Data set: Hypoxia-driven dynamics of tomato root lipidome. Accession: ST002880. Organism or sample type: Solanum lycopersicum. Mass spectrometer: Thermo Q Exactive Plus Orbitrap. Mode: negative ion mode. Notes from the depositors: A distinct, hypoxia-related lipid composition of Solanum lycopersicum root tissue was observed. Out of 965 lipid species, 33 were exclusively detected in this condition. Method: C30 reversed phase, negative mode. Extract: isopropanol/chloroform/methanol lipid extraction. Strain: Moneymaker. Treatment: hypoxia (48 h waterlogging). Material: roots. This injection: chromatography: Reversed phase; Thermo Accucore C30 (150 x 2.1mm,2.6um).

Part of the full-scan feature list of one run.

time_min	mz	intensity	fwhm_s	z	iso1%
24.63	437.2055	1.4e5	10	1	29
24.63	127.0387	1.2e5	10	-	-
24.63	118.9255	1.0e5	25	-	-
24.63	407.1685	9.2e4	24	1	27
24.63	213.9101	6.3e4	24	-	-
24.63	176.9123	5.6e4	25	-	-
24.63	134.9205	5.4e4	25	-	-
24.65	248.9603	1.4e5	8	-	-
24.68	997.7475	1.5e5	7	1	57
24.68	845.6505	6.5e4	8	1	58
24.74	738.6618	3.1e5	8	1	48
24.76	849.6377	5.0e4	9	1	70
24.77	313.0785	5.3e4	7	-	-
24.78	239.0595	6.4e4	7	-	-
24.79	112.9975	9.2e4	24	-	-
24.80	817.6502	6.3e4	7	1	69
24.81	193.0274	6.1e4	148	-	-
24.83	828.6488	5.0e5	6	1	47
24.83	116.9194	4.6e5	5	1	10
24.86	145.0494	4.7e5	30	-	-
24.86	160.9727	1.6e5	22	-	-
24.86	127.0386	9.3e4	11	-	-
24.86	206.8826	5.8e4	18	-	-
24.89	551.1986	3.5e5	15	1	26
24.89	942.7165	3.4e5	10	1	60
24.89	597.1885	2.3e5	16	1	43
24.89	112.9446	2.1e5	22	-	-
24.89	437.2056	1.5e5	19	-	-
24.89	118.9352	6.1e4	21	-	-
24.89	158.8918	5.9e4	7	-	-
24.89	483.1954	5.2e4	18	-	-
24.91	118.9228	1.7e5	16	-	-
24.91	101.9323	1.6e5	21	-	-
24.91	160.8916	1.3e5	18	-	-
24.91	156.8937	1.2e5	19	-	-
24.91	213.9101	1.1e5	16	-	-
24.91	118.9255	1.0e5	19	-	-
24.91	131.9143	9.4e4	19	-	-
24.91	257.9084	5.0e4	16	-	-
24.94	261.9141	2.3e5	19	-	-
24.94	235.0847	1.8e5	553	-	-
24.94	112.9460	1.7e5	11	-	-
24.94	180.9723	1.6e5	16	-	-
24.94	290.8657	1.3e5	15	-	-
24.94	184.8890	1.2e5	18	-	-
24.94	288.8648	1.1e5	15	-	-
24.94	192.8896	8.8e4	18	-	-
24.94	284.8670	8.0e4	15	-	-
24.94	329.9015	7.0e4	16	-	-
24.94	154.9727	6.5e4	10	-	-
24.94	289.8664	6.4e4	11	-	-
24.94	340.8596	6.1e4	18	-	-
24.94	222.0303	6.0e4	245	-	-
24.94	173.9252	5.2e4	18	-	-
24.97	222.8777	4.9e5	16	-	-
24.97	138.0184	3.2e5	58	-	-
24.97	112.9802	2.2e5	21	-	-
24.97	224.8797	2.0e5	16	-	-
24.97	221.8783	1.9e5	16	-	-
24.97	342.8549	1.9e5	18	-	-
24.97	197.9624	1.9e5	11	-	-
24.97	341.8572	1.7e5	16	-	-
24.97	218.8774	1.6e5	18	-	-
24.97	271.0160	1.5e5	11	-	-
24.97	187.8880	1.3e5	16	-	-
24.97	319.8728	1.2e5	10	-	-
24.97	287.8661	1.0e5	13	-	-
24.97	251.8852	1.0e5	13	-	-
24.97	294.9502	1.0e5	11	-	-
24.97	206.9721	1.0e5	19	-	-
24.97	332.8265	9.1e4	11	-	-
24.97	241.8562	9.1e4	10	-	-
24.97	280.8982	8.9e4	8	-	-
24.97	186.8872	7.6e4	16	-	-
24.97	111.0074	7.5e4	290	-	-
24.97	158.8919	7.4e4	7	-	-
24.97	322.7976	6.6e4	8	-	-
24.97	292.8678	6.1e4	11	-	-
24.97	324.7945	6.0e4	8	-	-
24.97	134.9205	5.9e4	19	-	-
24.97	980.7691	5.9e4	7	1	76
24.97	129.8780	5.6e4	13	-	-
24.97	397.8888	4.9e4	8	-	-
24.99	117.9349	4.3e5	15	-	-
24.99	117.9273	4.0e5	21	-	-
24.99	220.8770	3.0e5	18	-	-
24.99	219.8781	2.7e5	18	-	-
24.99	216.8791	2.7e5	18	-	-
24.99	190.8875	2.0e5	18	-	-
24.99	162.8924	2.0e5	19	-	-
24.99	189.9203	1.9e5	21	-	-
24.99	133.9223	1.9e5	19	-	-
24.99	188.8870	1.4e5	18	-	-
24.99	407.1685	1.3e5	16	-	-
24.99	183.8970	1.2e5	15	-	-
24.99	170.8323	1.1e5	10	-	-
24.99	299.9191	9.3e4	16	-	-
24.99	258.9007	9.2e4	16	-	-
24.99	189.8882	9.1e4	15	-	-
24.99	112.9976	8.8e4	13	-	-
24.99	164.8944	8.4e4	16	-	-
24.99	210.9159	7.8e4	13	-	-
24.99	163.8392	7.5e4	11	-	-
24.99	165.8363	7.5e4	13	-	-
24.99	161.8930	7.3e4	18	-	-
24.99	173.8681	6.9e4	15	-	-
24.99	168.8353	6.2e4	13	-	-
24.99	343.8523	6.1e4	16	-	-
24.99	246.8523	5.3e4	8	-	-
24.99	286.8653	5.1e4	13	-	-
24.99	172.8291	4.9e4	15	-	-
25.02	113.9248	2.8e5	21	-	-
25.02	100.9245	1.5e5	21	-	-
25.02	117.9177	1.4e5	21	-	-
25.02	142.9278	1.4e5	21	-	-
25.02	159.8928	1.3e5	19	-	-
25.02	643.1783	1.3e5	16	1	45
25.02	200.8581	5.8e4	15	-	-
25.02	157.8999	5.8e4	13	-	-
25.02	334.8549	5.5e4	16	-	-
25.02	336.8558	5.4e4	16	-	-
25.02	101.9226	5.3e4	21	-	-
25.05	113.0230	3.1e5	11	-	-
25.05	236.0825	1.7e5	757	-	-
25.05	959.7316	1.7e5	7	1	55
25.05	145.9301	1.1e5	22	-	-
25.05	160.9173	9.4e4	21	-	-
25.05	176.9124	5.7e4	19	-	-
25.08	134.8934	2.9e5	18	-	-
25.08	212.8490	1.4e5	18	-	-
25.08	210.8483	1.4e5	13	-	-
25.08	136.8904	1.1e5	10	-	-
25.08	209.8492	1.1e5	16	-	-
25.08	127.0387	1.0e5	11	-	-
25.08	206.8501	8.4e4	13	-	-
25.08	208.8481	7.5e4	16	-	-
25.08	214.8509	6.6e4	11	-	-
25.08	214.8459	5.7e4	13	-	-
25.08	211.8497	5.5e4	15	-	-
25.08	180.8585	5.1e4	10	-	-
25.08	178.8581	4.9e4	8	-	-
25.10	722.6672	5.9e4	7	-	-
25.13	721.4637	7.4e4	4	-	-
25.16	752.6774	1.5e5	6	1	60
25.18	112.9976	8.4e4	6	-	-
25.21	842.6642	8.6e4	7	1	61
25.22	844.7395	6.9e4	6	1	62
25.25	859.6670	2.8e5	8	1	52
25.27	145.0495	4.6e5	13	-	-
25.27	239.0595	1.8e5	7	-	-
25.27	545.4941	1.6e5	7	1	35
25.27	165.0399	1.3e5	7	-	-
25.27	313.0787	1.1e5	6	-	-
25.27	127.0387	1.0e5	12	-	-
25.27	223.0279	6.1e4	7	-	-
25.30	260.9163	1.3e5	25	-	-
25.30	190.9277	6.0e4	123	-	-
25.30	206.8827	5.5e4	24	-	-
25.33	197.9625	3.1e5	16	-	-
25.33	740.6780	2.3e5	8	1	47
25.33	180.9723	2.1e5	21	-	-
25.33	147.9201	2.1e5	107	-	-
25.33	342.8550	1.8e5	19	-	-
25.33	341.8574	1.6e5	19	-	-
25.33	165.8364	1.5e5	18	-	-
25.33	163.8393	1.5e5	16	-	-
25.33	183.8971	1.3e5	21	-	-
25.33	294.9503	1.1e5	19	-	-
25.33	552.2022	1.1e5	7	-	-
25.33	280.8983	1.1e5	7	-	-
25.33	251.8853	9.9e4	21	-	-
25.33	241.8563	9.8e4	19	-	-
25.33	173.8681	9.2e4	16	-	-
25.33	329.9017	9.1e4	7	-	-
25.33	154.9727	9.0e4	7	-	-
25.33	332.8266	8.2e4	7	-	-
25.33	129.8780	7.7e4	8	-	-
25.33	190.8587	7.4e4	18	-	-
25.33	243.8535	6.8e4	7	-	-
25.33	246.8524	6.8e4	16	-	-
25.33	340.8596	6.5e4	20	-	-
25.33	131.8751	6.4e4	15	-	-
25.33	195.0244	6.0e4	7	-	-
25.33	192.8559	5.9e4	15	-	-
25.33	175.8653	5.9e4	19	-	-
25.33	173.9253	5.4e4	24	-	-
25.33	250.8471	5.3e4	7	-	-
25.33	314.0972	5.2e4	21	-	-
25.36	114.9327	1.8e5	76	-	-
25.36	973.7481	1.6e5	8	1	87
25.36	170.8323	1.5e5	18	-	-
25.36	174.8282	5.1e4	15	-	-
25.41	168.8353	1.0e5	18	-	-
25.44	142.9278	1.4e5	106	-	-
25.44	118.9255	1.1e5	41	-	-
25.44	172.8292	9.3e4	16	-	-
25.44	167.8333	5.0e4	15	-	-
25.46	343.8525	6.7e4	23	-	-
25.49	551.1988	3.2e5	23	-	-
25.49	112.9800	2.0e5	23	-	-
